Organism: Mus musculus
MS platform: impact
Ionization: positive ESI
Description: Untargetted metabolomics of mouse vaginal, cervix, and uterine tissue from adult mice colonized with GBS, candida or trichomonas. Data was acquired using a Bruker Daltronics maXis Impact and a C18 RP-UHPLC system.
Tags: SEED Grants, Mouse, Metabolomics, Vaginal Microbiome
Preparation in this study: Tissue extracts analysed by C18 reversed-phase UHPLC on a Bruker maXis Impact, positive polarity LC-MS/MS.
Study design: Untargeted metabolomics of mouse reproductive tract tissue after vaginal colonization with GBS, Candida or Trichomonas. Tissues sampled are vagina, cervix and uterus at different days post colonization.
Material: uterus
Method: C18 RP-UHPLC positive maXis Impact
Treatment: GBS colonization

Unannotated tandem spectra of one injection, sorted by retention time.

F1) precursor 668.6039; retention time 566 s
311.2888:100
283.2582:97
668.6055:48
335.2116:20
312.2917:20
284.2611:17
391.2386:8
337.2645:4
313.2926:4
336.2166:4
389.2182:3
331.1791:3
333.1959:3
666.6255:3
285.2664:2
665.4619:2
351.2432:2
561.3672:2
387.2067:2
311.1928:1
392.2392:1
297.2681:1
227.1249:1
559.4082:1
83.0834:1
317.1996:1
373.2297:1
334.2018:1

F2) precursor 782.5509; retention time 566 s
184.0699:100
146.9793:58
782.5508:45
723.4783:24
780.5354:21
599.4878:21
577.5069:13
597.4725:12
721.4639:12
724.4821:11
600.4915:9
86.0948:7
575.4898:6
722.4677:5
578.5098:5
164.9891:5
598.4774:5
185.0735:5
725.4857:3
576.4942:2
601.4961:2
124.9968:2
467.2434:2
239.2325:2
147.9825:1
441.2281:1
579.5147:1
265.2481:1

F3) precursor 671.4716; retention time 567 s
671.4720:100
311.2891:41
283.2581:37
668.6033:19
335.2135:14
669.6100:10
669.4537:10
312.2923:10
284.2613:9
669.0994:6
391.2367:6
668.4455:4
336.2148:3
668.7661:3
184.0719:2
337.2691:2
392.2392:2
313.2942:2
669.7658:2
333.1973:1
389.2229:1
334.2001:1
338.2683:1
285.2642:1
337.2213:1
545.3768:1
531.3614:1

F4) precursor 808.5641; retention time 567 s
184.0701:100
146.9794:17
808.5637:14
625.5024:7
749.4910:7
185.0730:6
805.5394:5
622.4771:5
806.5364:4
86.0951:3
746.4636:3
750.4932:3
747.4700:3
603.5241:3
751.5054:3
623.4775:3
626.5051:3
627.5166:3
621.4736:3
207.9942:2
164.9881:2
745.4619:2
605.5352:1
649.5046:1
804.5366:1
748.4731:1
604.5255:1
124.9970:1

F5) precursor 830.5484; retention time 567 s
184.0700:100
830.5480:60
146.9794:41
649.5032:27
647.4876:26
771.4774:26
773.4913:24
648.4903:13
774.4993:11
772.4793:11
650.5070:11
774.5560:9
650.5684:9
86.0945:8
185.0734:8
625.5081:6
627.5219:6
828.5352:5
651.5171:5
769.4657:5
775.5088:4
775.5688:4
164.9889:4
827.5636:3
339.2827:3
651.5671:3
626.5071:3
645.4777:3

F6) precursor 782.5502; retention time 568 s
184.0700:100
146.9793:69
782.5500:46
780.5343:27
723.4769:25
599.4873:24
721.4626:18
597.4718:17
577.5068:15
724.4816:12
575.4907:10
600.4911:9
86.0947:8
722.4654:8
598.4753:8
164.9892:6
578.5097:6
185.0731:5
576.4945:4
725.4858:3
601.4974:2
239.2343:2
147.9831:2
467.2446:2
441.2283:2
124.9973:1
579.5160:1
95.0843:1

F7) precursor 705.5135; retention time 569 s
184.0698:100
705.5121:74
185.0731:13
367.2384:6
703.4584:5
703.1177:5
702.7803:4
423.2612:3
311.2867:3
124.9973:2
186.0747:2
86.0964:2
703.7784:2
424.2673:2
702.5403:1
184.0198:1
226.9495:1
368.2373:1

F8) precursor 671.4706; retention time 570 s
671.4710:100
311.2881:23
283.2576:22
335.2125:14
668.6054:9
391.2367:6
312.2912:5
284.2605:5
669.6049:5
669.4511:4
336.2162:3
337.2682:2
392.2396:2
668.4423:1
184.0702:1
669.0936:1
531.3523:1
668.7589:1
338.2701:1
313.2952:1
285.2635:1

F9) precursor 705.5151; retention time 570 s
184.0700:100
705.5132:81
185.0728:12
367.2394:9
702.7851:8
703.1175:7
703.4585:7
423.2602:6
311.2861:3
702.5552:2
339.2829:2
703.7808:2
86.0953:2
124.9982:2
186.0735:2
368.2397:1
424.2695:1
226.9472:1

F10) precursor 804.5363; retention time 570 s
184.0699:100
146.9793:33
804.5333:21
621.4739:20
745.4626:16
625.5022:14
749.4911:14
622.4760:10
746.4664:9
747.4735:9
623.4863:7
603.5200:7
185.0732:6
86.0950:5
599.4910:5
626.5083:4
748.4740:3
750.4873:3
164.9899:3
665.4980:2
784.5675:2
624.4899:2
782.5497:2
124.9972:2
604.5190:2
801.5551:2
313.2675:2
802.5706:2

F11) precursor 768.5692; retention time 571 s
184.0699:100
709.4970:55
768.5712:51
146.9789:41
710.5018:29
627.5219:28
563.5290:20
628.5253:11
341.2994:10
86.0947:10
585.5097:9
707.4790:9
564.5316:9
766.5503:8
711.5007:6
185.0733:5
625.5049:4
711.4438:4
586.5113:4
194.9999:4
97.0995:4
708.4778:3
629.5264:3
164.9881:3
626.5111:3
342.3033:2
723.4713:2
561.5179:2

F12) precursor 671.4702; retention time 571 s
671.4711:100
283.2574:19
311.2885:17
335.2123:15
668.6048:7
391.2368:6
312.2909:5
284.2611:4
669.6078:4
336.2162:3
669.4537:2
392.2417:2
337.2664:2
557.3689:1
313.2957:1
668.4438:1
531.3548:1
571.3840:1
337.2218:1
338.2684:1

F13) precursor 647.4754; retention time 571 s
647.4718:100
645.4540:19
644.4465:11
335.2123:10
391.2365:5
336.2186:3
313.2676:2
392.2349:2
333.2002:1
389.2249:1
644.3729:1
390.2251:1
624.7354:1
643.4475:1
625.0665:1
314.2720:1

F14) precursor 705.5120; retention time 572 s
184.0701:100
705.5118:84
185.0729:13
703.1188:12
702.7848:10
703.4543:8
367.2370:7
703.4955:6
423.2617:5
703.7866:4
124.9971:3
186.0752:3
311.2917:3
86.0945:2
339.2777:2
398.3486:1
702.4947:1
702.4430:1
702.5450:1
424.2677:1
226.9470:1
98.9838:1

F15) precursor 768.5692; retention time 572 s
184.0696:100
709.5005:58
768.5715:51
146.9788:34
627.5199:31
710.5009:26
563.5291:19
341.2978:13
628.5246:13
707.4838:10
766.5501:9
564.5298:8
86.0952:7
585.5086:7
711.5023:6
194.9995:5
586.5111:5
625.5093:4
97.0994:4
185.0734:4
587.4547:4
708.4839:4
342.3029:3
83.0845:3
766.4878:3
711.4375:3
330.2752:3
109.0981:3

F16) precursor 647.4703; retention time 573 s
647.4720:100
335.2138:17
645.4556:13
391.2359:9
644.4391:9
336.2158:3
392.2401:2
313.2674:2
389.2233:1
333.1992:1
314.2693:1
644.3793:1
390.2267:1
624.7181:1
334.2053:1
337.2185:1
393.2442:1
311.2851:1
227.1217:1

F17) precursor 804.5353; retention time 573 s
184.0700:100
146.9790:39
749.4901:19
621.4710:18
804.5312:17
625.5025:16
745.4601:15
747.4737:9
746.4630:8
185.0732:8
622.4764:7
623.4819:7
603.5211:6
750.4952:6
86.0946:6
626.5053:5
164.9896:4
784.5662:4
748.4789:4
599.4879:3
604.5224:3
624.4877:3
802.5752:3
665.4965:2
124.9970:2
601.5038:2
649.5039:2
785.5749:2

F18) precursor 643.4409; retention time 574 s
643.4391:100
335.2130:21
333.1976:21
391.2372:11
389.2215:10
283.2556:9
313.2681:8
640.0805:7
227.1217:6
640.4120:4
351.2446:3
390.2306:3
641.4611:3
640.5795:3
284.2610:2
641.4225:2
334.1928:2
293.2075:2
312.2846:2
336.2038:2
311.2872:2
392.2422:2
311.2483:2
228.1242:2
639.7690:2
641.5806:2
297.2686:2

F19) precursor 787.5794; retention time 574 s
184.0696:100
185.0730:6
784.5576:5
146.9790:5
787.5859:3
725.4861:2
601.4975:2
785.5589:2
86.0942:2
783.5521:2
124.9967:2
605.5360:1
186.0738:1
600.4911:1
579.5139:1
724.4788:1
785.4876:1
164.0048:1
578.5098:1

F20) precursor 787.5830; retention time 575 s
184.0694:100
185.0729:6
146.9786:5
784.5565:5
787.5786:3
725.4871:2
785.5602:2
601.4949:2
124.9969:2
783.5476:2
600.4904:1
724.4811:1
164.0050:1
579.5137:1
86.0945:1
186.0750:1
605.5335:1
785.4976:1
603.5190:1
784.4758:1

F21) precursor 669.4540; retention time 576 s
669.4543:100
311.2876:63
283.2571:59
333.1970:13
312.2917:12
284.2594:11
335.2102:10
389.2211:8
337.2656:4
391.2371:3
334.1996:2
313.2957:2
227.1206:2
390.2227:2
667.4410:2
285.2651:1
338.2684:1
666.6208:1
336.2130:1
339.2853:1
351.2466:1
297.2756:1

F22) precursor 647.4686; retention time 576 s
645.4560:100
647.4691:82
644.4403:14
333.1959:11
335.2113:11
389.2200:8
313.2655:6
391.2359:6
334.1994:4
390.2213:4
644.0762:3
336.2099:3
293.2061:3
644.3792:2
629.4505:2
547.3840:2
392.2446:2
311.2941:2
264.2554:1

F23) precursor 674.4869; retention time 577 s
671.4664:100
674.4883:94
335.2104:44
672.4702:40
391.2368:18
184.0713:9
339.2805:8
336.2156:7
333.1987:6
334.1979:3
392.2426:3
670.4610:3
340.2882:2
311.2863:2
312.2896:2
389.2269:2
671.6127:2
671.3185:2
672.1774:1
337.2247:1

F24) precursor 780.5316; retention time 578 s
146.9785:100
184.0693:75
780.5319:58
597.4706:39
721.4601:36
723.4742:31
599.4849:28
575.4896:21
577.5039:18
722.4642:18
598.4749:17
724.4789:12
86.0946:11
576.4933:9
600.4891:8
164.9884:7
578.5087:7
185.0724:4
239.2308:3
467.2428:3
465.2247:2
441.2268:2
601.4966:2
725.4844:2
124.9972:2
95.0833:2
263.2305:2
109.0983:1

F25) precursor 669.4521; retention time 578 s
669.4535:100
283.2572:51
311.2874:49
333.1962:14
312.2905:11
284.2598:7
389.2194:7
335.2105:4
337.2666:3
334.1988:2
391.2345:2
313.2934:2
390.2267:1
227.1232:1
285.2629:1
339.2870:1
667.6278:1
338.2690:1
666.6234:1
392.2305:1

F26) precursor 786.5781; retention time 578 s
184.0693:100
146.9788:13
783.5495:12
784.5585:7
724.4785:6
185.0726:6
786.5754:5
600.4909:5
578.5093:3
599.4843:3
725.4827:2
86.0947:2
782.5475:2
723.4750:2
577.5035:2
601.5005:2
647.4882:2
124.9971:2
164.9894:1

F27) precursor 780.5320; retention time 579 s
146.9785:100
184.0695:77
780.5316:63
597.4705:42
721.4603:41
723.4742:32
599.4849:28
575.4886:20
722.4628:19
598.4741:18
577.5049:16
86.0948:12
724.4788:11
600.4895:10
164.9883:8
576.4933:8
578.5085:5
185.0719:4
239.2319:3
465.2264:3
441.2276:2
467.2410:2
725.4833:2
147.9813:2
124.9968:2
263.2302:2
109.0989:2
601.4922:2

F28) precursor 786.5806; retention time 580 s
184.0693:100
146.9785:12
783.5512:12
784.5591:7
724.4771:6
185.0724:6
786.5776:6
600.4883:5
578.5066:3
599.4843:3
723.4747:3
782.5479:2
647.4895:2
86.0945:2
725.4842:2
577.5062:2
124.9973:2
601.4944:1
729.4631:1
164.9887:1
649.5029:1
579.5121:1

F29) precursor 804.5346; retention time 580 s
184.0694:100
146.9785:44
749.4894:21
625.5015:19
747.4733:18
623.4850:17
804.5313:11
621.4713:10
86.0949:9
603.5193:9
745.4604:8
748.4808:8
750.4937:7
624.4888:7
185.0723:6
601.5067:6
626.5057:6
784.5656:5
746.4614:5
622.4708:4
164.9892:3
604.5234:2
785.5703:2
618.4453:2
802.5739:2
801.5147:2
801.5630:2
465.2264:2

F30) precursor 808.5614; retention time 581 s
184.0693:100
146.9785:52
808.5613:36
806.5471:21
749.4893:20
625.5005:19
623.4857:14
747.4771:14
750.4924:10
603.5195:10
86.0948:8
626.5045:8
624.4892:7
748.4761:6
185.0727:6
601.5028:5
751.5014:5
164.9889:4
627.5140:4
604.5233:4
805.5388:3
605.5336:3
622.4729:2
207.9938:2
746.4641:2
124.9974:2
602.5057:2
621.4719:2
